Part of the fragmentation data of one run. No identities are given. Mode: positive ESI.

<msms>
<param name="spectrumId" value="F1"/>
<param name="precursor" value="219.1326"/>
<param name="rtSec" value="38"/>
<mz>186.0892 185.0804 110.0693 108.0681 124.0750 156.0764 107.0610 148.0628 120.0820 132.1040 121.0830 130.0616 159.0752 95.0579 178.1311 184.0914 202.1077 136.9318</mz>
<relInt>100 71 70 61 43 42 33 30 29 29 27 26 25 22 21 20 19 18</relInt>
</msms>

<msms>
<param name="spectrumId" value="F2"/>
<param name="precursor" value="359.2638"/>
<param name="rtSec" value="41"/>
<mz>129.1013 183.1479 215.1338 197.1265 197.1620 166.0771 120.0817 148.0615 221.0955 225.1575 357.1911 263.0961 359.2619 231.1705 155.0814 102.0525 184.1508 199.1772</mz>
<relInt>100 52 34 22 21 16 15 15 15 14 14 14 14 13 13 13 13 13</relInt>
</msms>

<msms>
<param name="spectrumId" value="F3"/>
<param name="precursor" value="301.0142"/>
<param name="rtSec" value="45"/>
<mz>186.0884 221.0572 185.0813 108.0679 204.0292 223.0542 219.0411 159.1125 187.0912 107.0599 222.0599 169.0617 206.0274 129.1005 159.0786 170.0678 136.0759 184.0743</mz>
<relInt>100 66 55 31 29 18 15 14 14 13 9 8 8 7 6 5 4 4</relInt>
</msms>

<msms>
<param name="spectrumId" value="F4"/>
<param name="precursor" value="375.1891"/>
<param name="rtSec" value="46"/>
<mz>181.0603 166.0845 216.0965 157.0590 120.0802 197.1253 226.0809 132.1009 129.1022 243.1318 139.0493 281.1128 209.0536 102.0537 198.0858 277.1173 143.1193 271.1249</mz>
<relInt>100 65 63 58 53 50 50 45 45 42 41 41 39 38 36 36 36 31</relInt>
</msms>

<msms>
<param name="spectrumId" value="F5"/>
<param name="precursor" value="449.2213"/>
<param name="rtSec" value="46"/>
<mz>189.0838 201.1207 217.0812 171.0759 187.1058 110.0699 330.1582 221.0549 233.1486 129.1002 102.0565 148.0599 223.0555 136.0652 166.0841 153.0638 197.1277 215.1404</mz>
<relInt>100 76 74 50 43 40 37 36 33 32 32 31 30 29 28 26 25 24</relInt>
</msms>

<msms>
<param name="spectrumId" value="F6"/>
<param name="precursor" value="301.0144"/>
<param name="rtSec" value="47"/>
<mz>186.0892 221.0574 185.0818 108.0674 223.0557 187.0919 204.0303 219.0427 107.0600 169.0631 129.0995 159.1111 170.0690 222.0611 109.0729 120.0803 206.0261 240.1368</mz>
<relInt>100 60 59 30 22 19 16 13 12 11 10 10 9 8 6 6 5 5</relInt>
</msms>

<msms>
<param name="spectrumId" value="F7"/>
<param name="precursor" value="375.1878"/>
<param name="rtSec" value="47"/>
<mz>181.0578 209.0570 129.1015 216.0947 132.1024 102.0555 226.0828 277.1195 201.1233 153.0645 225.0931 101.0696 244.0923 157.0603 183.1137 281.1177 243.1311 197.1292</mz>
<relInt>100 84 84 83 73 70 66 63 60 57 56 56 54 53 53 52 49 47</relInt>
</msms>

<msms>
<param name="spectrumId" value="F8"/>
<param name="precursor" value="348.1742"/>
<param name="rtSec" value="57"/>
<mz>189.0850 183.1104 126.0538 201.1205 154.0486 120.0792 136.0743 243.1285 132.1011 171.0739 129.1027 197.1295 156.0774 173.1274 156.1031 184.1145 144.0711 189.1171</mz>
<relInt>100 61 52 51 47 33 28 28 27 26 24 24 24 24 23 22 22 18</relInt>
</msms>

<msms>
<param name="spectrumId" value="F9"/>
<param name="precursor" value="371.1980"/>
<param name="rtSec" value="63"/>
<mz>167.0971 129.1001 146.0585 114.0906 230.1250 356.1581 132.0981 120.0821 199.1413 196.0830 311.1467 110.0714 130.0466 187.1050 240.0968 341.1751 155.0815 201.1252</mz>
<relInt>100 99 84 84 83 77 74 73 70 69 69 69 68 68 68 67 63 63</relInt>
</msms>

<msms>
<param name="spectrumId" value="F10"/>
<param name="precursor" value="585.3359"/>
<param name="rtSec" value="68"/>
<mz>585.3331 371.2053 372.2073 215.1385 138.0591 568.3173 486.2734 211.1569 214.1540 225.1651 110.0705 228.1870 569.2988 175.1238 282.1983 152.0549 297.1258 188.0943</mz>
<relInt>100 91 33 29 25 25 24 23 22 19 18 16 16 16 15 15 15 15</relInt>
</msms>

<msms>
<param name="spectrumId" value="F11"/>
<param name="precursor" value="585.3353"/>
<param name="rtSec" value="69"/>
<mz>371.2032 585.3299 299.2159 231.0970 372.2041 211.1557 215.1399 144.0652 152.0540 354.1761 256.1826 356.1883 136.0746 486.2656 187.1091 568.2933 140.0764 179.0860</mz>
<relInt>100 81 41 30 28 26 24 23 23 23 22 22 22 18 18 17 16 16</relInt>
</msms>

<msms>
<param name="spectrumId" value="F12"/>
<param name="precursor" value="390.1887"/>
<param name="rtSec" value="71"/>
<mz>231.0993 102.0556 132.1007 167.0805 195.0764 197.1282 130.0639 243.1325 129.0661 241.0804 244.1401 129.1016 213.0863 143.1139 187.0713 230.1421 144.0772 309.1745</mz>
<relInt>100 93 84 83 75 60 53 51 46 46 43 42 42 39 38 37 36 35</relInt>
</msms>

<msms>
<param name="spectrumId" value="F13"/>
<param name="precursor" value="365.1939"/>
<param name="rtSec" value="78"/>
<mz>186.1138 120.0823 150.0915 136.0751 159.1139 309.1830 128.1070 165.0554 200.1270 132.1041 203.1078 152.1078 182.1155 219.1304 164.1078 245.1507 230.1415 110.0704</mz>
<relInt>100 61 57 52 44 44 38 31 29 27 25 23 23 23 22 21 21 21</relInt>
</msms>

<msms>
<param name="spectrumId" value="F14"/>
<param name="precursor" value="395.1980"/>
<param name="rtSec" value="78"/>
<mz>136.0758 129.1027 120.0802 309.1843 128.1048 202.0852 186.1268 150.0954 103.0547 216.0641 142.0863 311.1655 165.0556 169.0974 151.0910 197.0944 132.1025 315.1205</mz>
<relInt>100 81 65 61 53 46 40 35 31 30 29 29 27 27 26 25 25 25</relInt>
</msms>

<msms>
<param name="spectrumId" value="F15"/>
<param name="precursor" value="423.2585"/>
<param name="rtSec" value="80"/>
<mz>136.0750 120.0807 129.1019 144.0814 130.0532 423.2612 295.1592 129.0621 154.0992 249.1567 263.0979 171.0770 276.1394 102.0530 137.0771 141.0653 119.0523 380.1593</mz>
<relInt>100 73 54 32 29 27 25 21 20 20 20 20 20 19 19 19 19 19</relInt>
</msms>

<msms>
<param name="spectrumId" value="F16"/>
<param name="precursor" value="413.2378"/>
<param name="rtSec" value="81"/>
<mz>215.1394 203.1032 129.1018 136.0730 229.1551 171.1133 201.1203 244.1282 167.0495 397.2193 363.1103 253.1626 169.0597 167.0950 120.0799 296.1589 188.0645 238.1072</mz>
<relInt>100 91 69 62 61 57 53 39 35 35 35 33 33 32 32 32 31 31</relInt>
</msms>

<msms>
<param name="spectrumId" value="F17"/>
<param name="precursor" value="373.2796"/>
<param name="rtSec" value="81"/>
<mz>129.1023 187.1046 144.0802 181.0602 143.1182 373.2810 130.1057 371.1920 183.1112 138.0924 136.0742 225.0989 123.0422 141.1024 299.0826 169.0627 313.2268 341.1320</mz>
<relInt>100 76 50 27 24 24 24 24 21 21 21 21 20 20 19 19 19 19</relInt>
</msms>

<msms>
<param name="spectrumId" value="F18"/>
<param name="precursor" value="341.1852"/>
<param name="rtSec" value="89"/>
<mz>341.1859 136.0771 137.0812 120.0832 110.0695 214.0871 323.1707 129.1028 192.1037 175.1207 150.0515 184.0707 157.0675 123.0423 181.0992 235.1142 287.1387 233.0905</mz>
<relInt>100 59 48 37 36 35 34 34 32 29 27 26 25 25 24 24 24 23</relInt>
</msms>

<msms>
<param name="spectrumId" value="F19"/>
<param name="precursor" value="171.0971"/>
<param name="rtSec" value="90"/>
<mz>158.0567 117.0578 160.0745 146.0592 145.0522 159.0652 91.0538 147.0629 130.0678 131.0713 118.0797 121.0686 106.0701 110.0663 123.0436 90.9030 98.9687 134.0855</mz>
<relInt>100 100 95 85 84 61 49 49 47 46 37 35 34 32 29 29 27 27</relInt>
</msms>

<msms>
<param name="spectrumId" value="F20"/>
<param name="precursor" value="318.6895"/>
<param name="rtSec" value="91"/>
<mz>136.0741 129.1013 240.1355 172.1312 154.1188 110.0719 119.0479 130.1060 173.1290 239.1504 195.1134 166.0627 127.0519 222.1275 91.0540 102.0555 253.1703 101.0630</mz>
<relInt>100 79 38 29 23 22 22 20 19 18 17 17 16 16 15 15 15 15</relInt>
</msms>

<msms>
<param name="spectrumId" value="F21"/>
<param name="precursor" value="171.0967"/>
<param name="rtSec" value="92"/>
<mz>117.0574 146.0596 160.0756 145.0505 159.0667 158.0589 161.0728 130.0645 118.0629 147.0652 132.0814 110.0533 160.1087 141.0583 124.0408 136.1146 96.0462 138.0294</mz>
<relInt>100 97 96 51 34 32 31 27 27 22 16 16 15 15 15 15 14 14</relInt>
</msms>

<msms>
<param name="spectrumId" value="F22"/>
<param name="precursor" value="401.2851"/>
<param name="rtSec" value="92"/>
<mz>187.1070 401.2860 129.1037 225.1704 187.1453 288.2081 183.1488 229.1552 143.1166 201.1192 217.1134 187.0691 136.0750 141.1032 200.1410 260.0984 384.2531 112.0894</mz>
<relInt>100 70 62 53 52 48 47 42 41 35 31 29 27 26 25 25 25 23</relInt>
</msms>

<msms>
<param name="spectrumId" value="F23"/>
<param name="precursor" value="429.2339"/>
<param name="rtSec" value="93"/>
<mz>215.1374 187.1068 229.1523 136.0746 129.0984 245.1132 201.1243 185.0856 183.0755 216.1412 195.1116 107.0523 166.0809 186.1195 173.1267 225.1287 156.0828 227.1089</mz>
<relInt>100 71 49 36 28 27 26 24 22 21 19 19 19 19 18 18 18 18</relInt>
</msms>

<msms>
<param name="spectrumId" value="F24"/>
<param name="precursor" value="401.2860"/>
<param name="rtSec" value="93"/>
<mz>187.1066 225.1710 187.1419 401.2875 229.1495 157.1068 288.2023 102.0524 136.0719 201.0834 171.1145 173.0885 112.0850 217.1195 210.1599 223.1105 100.0752 116.0740</mz>
<relInt>100 70 55 52 38 35 32 32 30 29 28 24 24 24 23 23 22 22</relInt>
</msms>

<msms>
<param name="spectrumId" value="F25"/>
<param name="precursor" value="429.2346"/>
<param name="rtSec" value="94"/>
<mz>215.1382 187.1086 217.1120 203.1070 229.1563 129.1027 201.1234 171.1196 195.0767 110.0700 212.0994 200.1304 197.1284 138.0924 183.1134 373.1734 184.1087 260.9977</mz>
<relInt>100 43 36 29 26 23 22 21 21 20 19 19 18 18 17 17 17 17</relInt>
</msms>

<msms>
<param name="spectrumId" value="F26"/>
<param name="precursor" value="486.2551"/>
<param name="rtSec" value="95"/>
<mz>187.1079 143.1170 201.1219 129.1021 209.0889 136.0585 171.1103 203.0995 188.0712 172.1062 243.1374 102.0567 299.1474 185.0976 285.1640 227.1001 120.0790 302.1563</mz>
<relInt>100 52 45 40 35 31 31 30 28 27 26 24 22 20 20 19 19 19</relInt>
</msms>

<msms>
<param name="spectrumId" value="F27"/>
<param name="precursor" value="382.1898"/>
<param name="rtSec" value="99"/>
<mz>136.0764 120.0833 110.0725 126.0590 178.1342 173.0907 217.0841 251.1554 166.0901 237.1218 198.1069 223.1534 137.0784 189.0906 155.0487 93.0486 102.0560 176.0807</mz>
<relInt>100 81 67 55 54 53 52 47 45 44 36 35 35 35 34 31 30 29</relInt>
</msms>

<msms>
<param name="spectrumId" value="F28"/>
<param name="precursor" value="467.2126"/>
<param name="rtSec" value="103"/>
<mz>203.1031 120.0804 237.1235 231.1007 185.0888 173.0897 110.0710 129.0992 159.0961 159.1126 140.0672 204.1020 259.1103 164.1200 217.0779 168.0658 238.1234 91.0348</mz>
<relInt>100 85 57 42 32 29 28 28 26 24 19 19 19 18 18 17 17 17</relInt>
</msms>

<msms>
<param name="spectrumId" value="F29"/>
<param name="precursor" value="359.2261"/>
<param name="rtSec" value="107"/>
<mz>197.1286 196.1446 214.1529 182.1293 183.1109 169.1329 138.0918 130.1059 143.1170 170.1289 229.1482 175.1159 164.0626 215.1340 200.1403 187.1066 341.2268 242.1518</mz>
<relInt>100 70 63 55 43 33 32 32 31 30 29 28 28 28 27 27 26 25</relInt>
</msms>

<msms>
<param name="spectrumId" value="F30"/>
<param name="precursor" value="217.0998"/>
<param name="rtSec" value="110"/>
<mz>144.0802 145.0821 143.0739 110.0723 128.0600 119.0704 173.0671 143.1027 130.0853 213.1307 171.0913 115.0540 178.9769 141.1005 142.0659 199.0447 117.0231 165.0045</mz>
<relInt>100 28 16 12 11 10 10 7 7 7 6 6 6 6 6 6 6 6</relInt>
</msms>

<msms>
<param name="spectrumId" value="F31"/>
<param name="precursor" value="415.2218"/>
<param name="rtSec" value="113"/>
<mz>229.1539 229.1185 199.1063 171.1103 187.1069 143.1184 156.0782 203.1048 209.0898 189.1208 308.1424 136.0768 110.0710 186.1211 276.1762 233.0672 183.1101 169.0529</mz>
<relInt>100 50 37 37 34 28 28 27 27 26 26 25 25 25 25 25 23 23</relInt>
</msms>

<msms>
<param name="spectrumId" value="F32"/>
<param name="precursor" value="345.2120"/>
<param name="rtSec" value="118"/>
<mz>155.1172 200.1395 141.1008 186.1210 167.0785 127.0882 136.0799 168.1374 120.0812 119.0725 169.1372 138.0948 169.0955 142.0998 159.0911 195.0865 215.1389 228.1368</mz>
<relInt>100 100 82 62 37 34 32 30 29 26 25 24 24 24 23 23 22 22</relInt>
</msms>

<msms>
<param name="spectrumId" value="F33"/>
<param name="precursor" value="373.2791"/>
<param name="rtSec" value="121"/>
<mz>129.1008 120.0790 197.1658 197.1882 240.1301 241.0852 137.0756 183.1080 231.0983 225.1544 290.1636 170.0600 184.1487 146.0645 171.0660 95.0609 176.9748 189.1263</mz>
<relInt>100 32 29 25 24 21 20 19 18 17 17 16 16 15 15 15 15 14</relInt>
</msms>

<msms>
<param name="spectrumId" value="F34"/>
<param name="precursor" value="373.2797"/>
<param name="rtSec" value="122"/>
<mz>129.1020 224.1716 197.1636 127.0871 130.1042 215.1444 130.0565 136.0739 110.0695 131.9327 160.0706 195.1085 373.2789 288.1726 312.1190 186.9647 187.1586 112.0844</mz>
<relInt>100 24 24 21 20 20 19 19 17 16 15 15 15 13 13 13 12 12</relInt>
</msms>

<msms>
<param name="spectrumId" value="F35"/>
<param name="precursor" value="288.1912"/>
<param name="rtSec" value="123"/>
<mz>143.1172 129.1017 136.0789 107.0489 204.0099 162.9840 132.1033 170.0600 201.0558 130.1062 120.0822 195.0821 161.0039 171.1153 222.0188 167.0869 130.0671 154.0672</mz>
<relInt>100 84 19 18 18 17 17 17 15 15 15 14 14 14 13 13 12 12</relInt>
</msms>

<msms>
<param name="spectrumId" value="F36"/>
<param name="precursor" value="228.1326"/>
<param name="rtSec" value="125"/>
<mz>158.0957 143.0725 130.0649 154.0645 168.0795 167.0731 156.0787 129.1030 106.0749 146.0617 118.0639 142.0642 188.0636 158.0227 143.1120 144.0780 170.0945 59.0425</mz>
<relInt>100 49 42 39 31 25 24 17 16 16 13 13 13 13 11 11 11 11</relInt>
</msms>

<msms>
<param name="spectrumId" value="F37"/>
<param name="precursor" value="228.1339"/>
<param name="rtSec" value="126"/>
<mz>158.0969 143.0733 168.0811 154.0656 146.0592 130.0667 129.1014 157.0866 169.0828 156.0790 196.0725 170.0945 167.0741 129.0672 144.0820 110.0713 149.0980 188.0688</mz>
<relInt>100 55 33 20 18 17 12 12 12 11 11 9 9 8 8 8 8 7</relInt>
</msms>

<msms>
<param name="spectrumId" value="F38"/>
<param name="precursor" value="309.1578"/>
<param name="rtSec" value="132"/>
<mz>275.0916 129.0244 181.0494 225.0755 231.0656 276.0951 151.0372 173.0498 138.0368 260.0634 129.1002 226.0774 265.0782 272.1083 145.0605 132.0341 133.0970 122.0125</mz>
<relInt>100 65 60 50 47 32 28 23 17 16 16 13 12 11 11 11 11 11</relInt>
</msms>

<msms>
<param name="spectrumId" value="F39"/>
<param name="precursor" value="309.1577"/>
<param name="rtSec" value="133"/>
<mz>225.0753 275.0919 181.0490 129.0250 231.0638 276.0916 151.0410 173.0508 171.0774 188.0481 182.0534 280.1207 242.0558 146.0363 162.0473 216.0421 129.0993 212.0417</mz>
<relInt>100 93 79 77 57 39 36 30 25 25 24 24 23 19 19 17 17 17</relInt>
</msms>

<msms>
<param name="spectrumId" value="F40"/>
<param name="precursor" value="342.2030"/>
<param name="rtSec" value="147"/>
<mz>186.1251 201.1208 127.0861 155.1178 183.1112 141.1031 166.0910 136.0762 200.1361 241.1492 138.0907 265.1523 129.1023 169.0980 152.0664 110.0705 138.0692 173.0941</mz>
<relInt>100 51 51 49 42 42 40 39 35 32 32 30 29 29 28 27 26 26</relInt>
</msms>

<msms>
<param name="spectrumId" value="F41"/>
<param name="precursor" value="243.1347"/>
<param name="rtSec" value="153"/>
<mz>197.0714 215.0819 170.0612 198.0770 216.0848 130.0658 142.0666 225.0659 180.0756 195.0559 180.0650 117.0527 169.0747 225.1613 110.0702 179.0620 171.0642 152.0482</mz>
<relInt>100 51 38 18 9 8 7 6 6 6 6 6 6 5 5 5 4 4</relInt>
</msms>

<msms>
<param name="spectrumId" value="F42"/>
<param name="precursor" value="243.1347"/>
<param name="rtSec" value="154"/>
<mz>197.0713 215.0817 170.0609 198.0733 216.0845 171.0639 169.0747 179.0594 225.0669 169.0558 168.0707 104.0496 132.0813 108.0802 117.0593 158.9773 195.0614 199.0746</mz>
<relInt>100 75 34 20 11 10 7 6 6 5 4 4 4 4 4 3 3 3</relInt>
</msms>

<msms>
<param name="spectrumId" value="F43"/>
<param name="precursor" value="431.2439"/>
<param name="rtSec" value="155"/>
<mz>215.1407 129.1034 201.1219 136.0758 110.0744 102.0540 211.1414 216.1426 187.1096 159.0912 158.0872 229.1205 229.1546 295.0948 168.0705 130.0925 178.0872 120.0809</mz>
<relInt>100 54 49 46 45 41 34 33 32 31 30 30 29 29 28 27 27 27</relInt>
</msms>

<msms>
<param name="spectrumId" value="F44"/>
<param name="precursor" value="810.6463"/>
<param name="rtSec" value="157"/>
<mz>170.0820 188.0917 138.0552 126.0552 168.0666 218.0655 421.1546 189.0928 204.0909 146.0816 200.0551 128.0746 608.2329 186.0814 282.1164 405.1560 144.0680 110.0577</mz>
<relInt>100 94 34 26 21 21 18 17 16 14 14 14 12 9 9 8 7 7</relInt>
</msms>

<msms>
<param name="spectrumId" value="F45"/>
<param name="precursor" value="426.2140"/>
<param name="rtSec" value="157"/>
<mz>244.1668 217.0827 136.0757 237.1250 181.0610 147.1131 245.0784 265.1204 245.1684 102.0554 172.0612 130.0871 139.0499 199.0710 129.1032 226.1575 120.0800 154.0523</mz>
<relInt>100 68 59 51 31 27 24 21 20 19 18 17 17 16 15 14 14 11</relInt>
</msms>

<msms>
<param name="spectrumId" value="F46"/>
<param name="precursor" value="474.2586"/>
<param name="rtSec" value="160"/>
<mz>136.0768 201.1248 229.1192 129.1014 244.0915 183.1116 243.1323 187.1088 247.1111 226.0821 133.0609 171.1165 217.0894 273.1307 150.0545 212.1003 216.1016 110.0702</mz>
<relInt>100 73 50 36 35 33 32 31 29 29 28 28 27 25 25 25 25 23</relInt>
</msms>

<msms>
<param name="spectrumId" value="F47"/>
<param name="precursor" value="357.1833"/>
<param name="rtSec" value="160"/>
<mz>357.1841 129.1027 197.1275 136.0778 183.1170 215.1402 110.0737 116.0680 130.0648 102.0559 138.0919 293.1299 187.1081 201.1241 242.1187 252.1017 245.1188 129.0685</mz>
<relInt>100 62 49 33 30 29 25 19 19 19 17 16 16 16 15 15 15 15</relInt>
</msms>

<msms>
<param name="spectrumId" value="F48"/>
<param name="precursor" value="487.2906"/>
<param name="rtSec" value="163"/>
<mz>242.1504 243.1345 215.1400 110.0721 197.1283 228.1306 201.1224 129.1010 133.0636 136.0769 132.0795 240.1010 183.1101 277.1263 159.1080 260.1584 226.1154 356.1936</mz>
<relInt>100 85 78 57 54 54 52 50 43 39 36 35 32 31 31 30 30 30</relInt>
</msms>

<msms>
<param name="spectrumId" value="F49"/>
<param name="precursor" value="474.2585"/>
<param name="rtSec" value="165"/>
<mz>244.0930 120.0806 201.1272 187.1460 216.0985 199.0750 261.1443 197.1279 129.1023 143.1162 110.0736 215.1376 136.0742 102.0558 183.1120 229.1199 141.0645 147.0792</mz>
<relInt>100 79 78 69 63 46 45 44 43 42 41 40 35 34 33 33 33 33</relInt>
</msms>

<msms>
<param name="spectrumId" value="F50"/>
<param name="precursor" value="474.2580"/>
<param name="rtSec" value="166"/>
<mz>244.0938 216.0973 187.1445 199.0720 215.1406 201.1249 129.1034 197.1282 227.0676 200.1358 143.1194 245.0852 148.0622 102.0535 217.0877 157.0565 357.1774 171.0772</mz>
<relInt>100 97 81 64 60 56 51 50 40 39 35 34 33 32 31 31 31 31</relInt>
</msms>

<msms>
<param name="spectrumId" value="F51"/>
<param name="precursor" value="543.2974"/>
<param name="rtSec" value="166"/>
<mz>385.1912 384.2100 245.1283 368.1649 110.0720 356.1641 215.1376 214.1151 129.1050 310.1599 240.1040 173.1301 229.1524 369.1669 201.1224 242.1197 386.1949 244.1331</mz>
<relInt>100 65 62 61 57 51 51 46 45 44 40 39 39 38 38 37 37 37</relInt>
</msms>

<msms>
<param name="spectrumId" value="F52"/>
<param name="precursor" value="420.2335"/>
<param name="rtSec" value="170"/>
<mz>110.0707 129.1014 136.0733 120.0816 201.1269 364.1237 253.0944 215.1416 173.1292 141.0648 159.0733 209.0839 130.0882 209.1355 153.0599 187.1079 197.1262 173.0896</mz>
<relInt>100 91 80 58 56 49 48 44 44 40 37 33 32 29 28 28 28 27</relInt>
</msms>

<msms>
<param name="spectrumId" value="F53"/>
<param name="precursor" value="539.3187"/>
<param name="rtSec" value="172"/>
<mz>136.0748 215.1403 231.1400 250.1204 245.1327 173.0909 187.0603 279.0966 293.1086 129.0988 245.0826 182.0820 278.1128 407.1411 120.0808 243.1374 230.1045 147.0799</mz>
<relInt>100 41 37 34 34 33 32 32 31 29 28 27 27 25 25 25 25 24</relInt>
</msms>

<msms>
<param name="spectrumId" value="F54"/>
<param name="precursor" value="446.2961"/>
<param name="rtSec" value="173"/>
<mz>136.0768 201.1252 229.1184 129.1037 203.1009 215.1374 189.0868 187.1066 217.1160 120.0817 217.0813 154.0513 263.1335 173.1326 129.0675 200.1407 132.1016 187.1396</mz>
<relInt>100 99 95 89 81 77 76 55 54 52 48 42 40 40 38 37 36 36</relInt>
</msms>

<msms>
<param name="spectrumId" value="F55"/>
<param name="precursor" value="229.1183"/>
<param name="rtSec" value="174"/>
<mz>158.0973 143.0724 183.0905 168.0790 154.0657 130.0676 159.0366 142.0605 120.0806 184.0881 170.0961 117.0750 147.0462 144.0821 147.0809 136.0756 115.0524 129.0667</mz>
<relInt>100 83 80 59 28 27 27 26 24 22 18 18 18 17 17 16 16 16</relInt>
</msms>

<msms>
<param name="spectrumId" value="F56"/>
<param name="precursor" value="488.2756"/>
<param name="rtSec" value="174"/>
<mz>258.1056 229.1175 215.1388 129.1031 243.1342 195.0762 244.1349 129.0634 231.0989 110.0724 242.1487 240.0988 201.1216 259.0932 227.1011 226.0863 230.1127 132.1003</mz>
<relInt>100 83 75 74 71 71 67 64 64 61 59 59 58 58 53 49 48 48</relInt>
</msms>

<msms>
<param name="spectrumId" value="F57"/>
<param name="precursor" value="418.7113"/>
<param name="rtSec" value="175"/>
<mz>120.0799 129.1017 159.0784 173.0899 110.0715 187.0723 201.1220 136.0748 102.0548 187.1439 141.0650 391.1940 147.0731 130.0896 298.1064 316.1155 183.1130 147.1108</mz>
<relInt>100 83 81 71 65 64 60 58 47 46 46 43 41 41 40 38 37 35</relInt>
</msms>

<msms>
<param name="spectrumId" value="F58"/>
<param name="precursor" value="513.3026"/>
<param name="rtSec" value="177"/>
<mz>229.1543 129.1014 209.0913 339.2024 157.0976 285.1545 101.0721 136.0758 181.0988 215.1368 110.0704 357.2092 182.0797 230.1572 180.1111 203.1048 187.1101 197.1309</mz>
<relInt>100 34 32 28 25 21 21 20 18 16 16 13 13 12 11 10 10 9</relInt>
</msms>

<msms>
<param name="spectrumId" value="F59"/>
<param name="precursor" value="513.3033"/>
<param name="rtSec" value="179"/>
<mz>136.0760 129.1009 181.0951 229.1550 120.0817 215.1393 189.0866 217.0778 101.0711 250.1147 156.0745 209.0957 132.1043 182.0988 267.0956 201.1201 141.1032 230.1158</mz>
<relInt>100 97 92 85 66 60 51 49 47 37 34 31 31 29 29 28 27 27</relInt>
</msms>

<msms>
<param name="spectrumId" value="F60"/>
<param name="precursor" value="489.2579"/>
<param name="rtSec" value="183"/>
<mz>231.0987 129.1024 215.1372 243.1357 259.0898 231.1663 102.0540 241.0812 129.0652 197.1286 258.1066 187.1091 173.0870 110.0706 173.1277 213.0878 216.1407 167.0818</mz>
<relInt>100 79 64 56 50 46 46 44 34 33 32 32 32 30 29 29 28 28</relInt>
</msms>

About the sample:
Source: Homo sapiens
MS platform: maXis
Study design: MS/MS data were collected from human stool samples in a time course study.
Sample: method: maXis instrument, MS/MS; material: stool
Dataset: Human Stool Study from Human Stool
MassIVE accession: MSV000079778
